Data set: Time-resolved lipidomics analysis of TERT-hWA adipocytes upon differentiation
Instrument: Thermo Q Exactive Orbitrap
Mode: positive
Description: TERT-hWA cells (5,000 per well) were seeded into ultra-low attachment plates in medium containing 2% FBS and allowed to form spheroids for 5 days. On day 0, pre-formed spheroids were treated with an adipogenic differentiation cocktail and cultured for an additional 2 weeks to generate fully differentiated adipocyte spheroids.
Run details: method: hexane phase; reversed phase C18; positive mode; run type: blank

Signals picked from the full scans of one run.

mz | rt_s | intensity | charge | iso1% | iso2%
289.9254 | 14 | 9.4e3 | - | - | -
535.3364 | 16 | 1.1e4 | - | - | -
672.5262 | 16 | 9.0e3 | - | - | -
278.2694 | 16 | 8.7e3 | - | - | -
508.7998 | 22 | 1.1e4 | - | - | -
476.3079 | 22 | 9.0e3 | - | - | -
283.2259 | 25 | 9.6e3 | - | - | -
338.9210 | 25 | 9.1e3 | - | - | -
251.0006 | 27 | 9.3e3 | - | - | -
294.2069 | 27 | 8.1e3 | - | - | -
352.8373 | 30 | 1.2e4 | - | - | -
469.2966 | 30 | 1.1e4 | - | - | -
392.2655 | 35 | 1.1e4 | - | - | -
428.8381 | 35 | 1.0e4 | - | - | -
402.3585 | 35 | 9.7e3 | - | - | -
285.2427 | 35 | 8.4e3 | - | - | -
319.2846 | 38 | 9.7e3 | - | - | -
342.8690 | 43 | 7.8e4 | - | - | -
634.8767 | 46 | 2.0e5 | - | - | -
624.8480 | 46 | 1.8e5 | - | - | -
335.1257 | 46 | 1.6e5 | - | - | -
383.2043 | 46 | 1.5e5 | - | - | -
252.1611 | 46 | 1.5e5 | - | - | -
457.2776 | 46 | 1.4e5 | - | - | -
410.8566 | 46 | 1.3e5 | - | - | -
354.8947 | 46 | 1.3e5 | - | - | -
478.8446 | 46 | 1.1e5 | - | - | -
284.9102 | 46 | 1.1e5 | - | - | -
422.8823 | 46 | 1.0e5 | - | - | -
412.8535 | 46 | 9.2e4 | - | - | -
257.1369 | 46 | 6.0e4 | - | - | -
480.8412 | 46 | 5.0e4 | - | - | -
310.2035 | 49 | 1.8e5 | - | - | -
474.2916 | 49 | 1.7e5 | - | - | -
460.3116 | 49 | 1.6e5 | - | - | -
257.2225 | 49 | 1.1e5 | - | - | -
384.2393 | 49 | 8.7e4 | - | - | -
272.9447 | 49 | 8.0e4 | - | - | -
259.1523 | 49 | 5.5e4 | - | - | -
408.9197 | 49 | 5.0e4 | - | - | -
628.8595 | 49 | 3.8e4 | - | - | -
266.1600 | 51 | 1.9e5 | - | - | -
296.2070 | 51 | 1.7e5 | - | - | -
252.1808 | 51 | 1.6e5 | - | - | -
306.2285 | 51 | 1.5e5 | - | - | -
260.1859 | 51 | 1.5e5 | - | - | -
326.2537 | 51 | 1.3e5 | - | - | -
368.2628 | 51 | 1.3e5 | - | - | -
300.2782 | 51 | 1.1e5 | - | - | -
399.2507 | 51 | 9.9e4 | - | - | -
288.2175 | 51 | 9.7e4 | - | - | -
260.1496 | 51 | 7.9e4 | - | - | -
284.1499 | 51 | 7.6e4 | - | - | -
340.9321 | 51 | 7.5e4 | - | - | -
258.2068 | 51 | 7.0e4 | - | - | -
276.1810 | 51 | 6.9e4 | - | - | -
324.2383 | 51 | 6.7e4 | - | - | -
340.2496 | 51 | 6.6e4 | - | - | -
312.2179 | 51 | 6.1e4 | - | - | -
278.1601 | 54 | 1.8e5 | - | - | -
293.1962 | 54 | 1.6e5 | - | - | -
310.2228 | 54 | 1.4e5 | - | - | -
294.1550 | 54 | 1.4e5 | - | - | -
356.9097 | 54 | 1.3e5 | - | - | -
424.8973 | 54 | 1.3e5 | - | - | -
302.1594 | 54 | 1.3e5 | - | - | -
295.2277 | 54 | 8.2e4 | - | - | -
354.2487 | 54 | 7.0e4 | - | - | -
272.2223 | 54 | 6.2e4 | - | - | -
338.2526 | 54 | 6.2e4 | - | - | -
288.1808 | 54 | 5.9e4 | - | - | -
293.1737 | 54 | 5.2e4 | - | - | -
274.1650 | 54 | 4.9e4 | - | - | -
280.1755 | 54 | 4.7e4 | - | - | -
300.1419 | 57 | 1.5e5 | - | - | -
330.1914 | 57 | 1.5e5 | - | - | -
443.2334 | 57 | 1.3e5 | - | - | -
262.1652 | 57 | 6.6e4 | - | - | -
300.2536 | 59 | 1.6e5 | - | - | -
376.0603 | 59 | 1.4e5 | - | - | -
322.2589 | 59 | 1.4e5 | - | - | -
332.2434 | 59 | 1.1e5 | - | - | -
304.1762 | 59 | 1.1e5 | - | - | -
290.1965 | 59 | 8.0e4 | - | - | -
298.2377 | 59 | 7.6e4 | - | - | -
304.2121 | 59 | 7.6e4 | - | - | -
284.2223 | 59 | 7.1e4 | - | - | -
318.2277 | 59 | 5.9e4 | - | - | -
270.2067 | 59 | 5.8e4 | - | - | -
376.2334 | 59 | 5.1e4 | - | - | -
294.2282 | 59 | 4.9e4 | - | - | -
286.1650 | 59 | 4.2e4 | - | - | -
346.2591 | 59 | 4.2e4 | - | - | -
326.2327 | 59 | 3.8e4 | - | - | -
344.2797 | 59 | 3.6e4 | - | - | -
331.0024 | 62 | 2.0e5 | - | - | -
360.0878 | 62 | 1.7e5 | - | - | -
346.2227 | 62 | 1.6e5 | - | - | -
290.2844 | 62 | 1.4e5 | - | - | -
272.1859 | 62 | 1.2e5 | - | - | -
